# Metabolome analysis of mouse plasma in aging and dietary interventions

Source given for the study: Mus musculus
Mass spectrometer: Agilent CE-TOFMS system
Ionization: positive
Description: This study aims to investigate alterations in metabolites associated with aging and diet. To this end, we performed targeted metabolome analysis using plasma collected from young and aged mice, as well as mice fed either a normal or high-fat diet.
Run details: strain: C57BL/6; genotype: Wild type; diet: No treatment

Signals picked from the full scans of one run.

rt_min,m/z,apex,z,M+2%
11.87,83.149,2.6e3,-,-
11.89,65.902,9.8e3,-,-
11.90,425.212,6.0e3,-,-
11.91,66.253,7.5e3,-,-
11.91,134.997,3.5e3,-,-
11.92,117.010,2.6e3,-,-
11.96,67.247,2.8e3,-,-
11.97,66.855,3.6e3,-,-
11.98,67.219,2.9e3,-,-
12.00,68.017,4.1e3,-,-
12.03,170.094,9.0e3,-,-
12.05,66.700,4.2e3,-,-
12.06,97.216,2.5e3,-,-
12.13,67.309,2.6e3,-,-
12.13,67.342,2.6e3,-,-
12.15,135.002,5.2e3,-,-
12.15,162.990,3.6e3,-,-
12.16,116.986,4.2e3,-,-
12.16,117.010,2.6e3,-,-
12.18,191.141,4.4e3,-,-
12.19,425.213,6.0e3,-,-
12.19,64.980,2.5e3,-,-
12.20,67.030,3.0e3,-,-
12.22,83.149,2.8e3,-,-
12.25,66.888,3.3e3,-,-
12.27,66.347,6.3e3,-,-
12.28,65.977,8.7e3,-,-
12.28,97.171,7.9e3,-,-
12.28,66.907,3.2e3,-,-
12.29,107.079,3.6e3,-,-
12.30,66.757,3.7e3,-,-
12.30,197.229,2.5e3,-,-
12.31,66.281,6.8e3,-,-
12.32,66.926,3.3e3,-,-
12.33,425.220,6.4e3,-,-
12.35,297.239,2.7e3,-,-
12.36,67.304,2.5e3,-,-
12.39,120.104,3.1e3,-,-
12.39,182.033,2.6e3,-,-
12.45,65.864,1.1e4,-,-
12.45,66.253,7.7e3,-,-
12.47,66.230,7.9e3,-,-
12.47,68.020,4.0e3,-,-
12.48,66.479,5.2e3,-,-
12.48,66.874,3.4e3,-,-
12.48,67.219,2.8e3,-,-
12.48,74.135,2.6e3,-,-
12.50,66.719,3.9e3,-,-
12.51,66.959,3.1e3,-,-
12.53,425.220,6.3e3,1,-
12.55,65.756,1.4e4,-,-
12.56,66.954,3.2e3,-,-
12.57,135.002,5.4e3,-,-
12.58,84.962,2.6e3,-,-
12.59,297.239,2.7e3,-,-
12.62,66.160,1.3e4,-,-
12.66,67.252,2.7e3,-,-
12.67,66.973,3.0e3,-,-
12.67,385.291,2.6e3,-,-
12.68,66.019,8.4e3,-,-
12.68,297.245,2.5e3,-,-
12.69,66.181,1.2e4,-,-
12.69,425.219,6.3e3,-,-
12.69,116.986,4.4e3,-,-
12.69,117.010,3.0e3,-,-
12.70,425.212,6.6e3,-,-
12.70,107.072,3.7e3,-,-
12.75,66.503,5.2e3,-,-
12.75,66.521,5.1e3,-,-
12.78,118.123,1.5e4,-,-
12.78,64.979,2.4e3,-,-
12.81,66.785,3.8e3,-,-
12.83,67.214,2.9e3,-,-
12.83,84.077,2.5e3,-,-
12.85,66.160,1.3e4,-,-
12.85,67.257,2.7e3,-,-
12.86,67.021,3.2e3,-,-
12.89,65.841,1.1e4,-,-
12.89,425.213,6.4e3,-,-
12.89,297.239,2.7e3,-,-
12.90,64.018,4.3e3,-,-
12.90,429.320,2.5e3,-,-
12.91,68.998,5.4e3,-,-
12.92,66.253,7.6e3,-,-
12.93,149.007,2.1e4,-,-
12.95,66.024,8.5e3,-,-
12.96,66.182,1.2e4,-,-
12.96,116.108,4.7e3,-,-
12.96,66.681,4.0e3,-,-
12.96,66.804,3.5e3,-,-
12.98,97.216,2.4e3,-,-
12.99,425.220,6.7e3,-,-
12.99,66.615,4.4e3,-,-
12.99,182.033,2.7e3,-,-
13.02,162.991,4.3e3,-,-
13.02,84.961,3.4e3,-,-
13.03,66.277,7.2e3,-,-
13.08,146.119,3.9e3,-,-
13.08,107.073,3.6e3,-,-
13.09,68.020,3.9e3,-,-
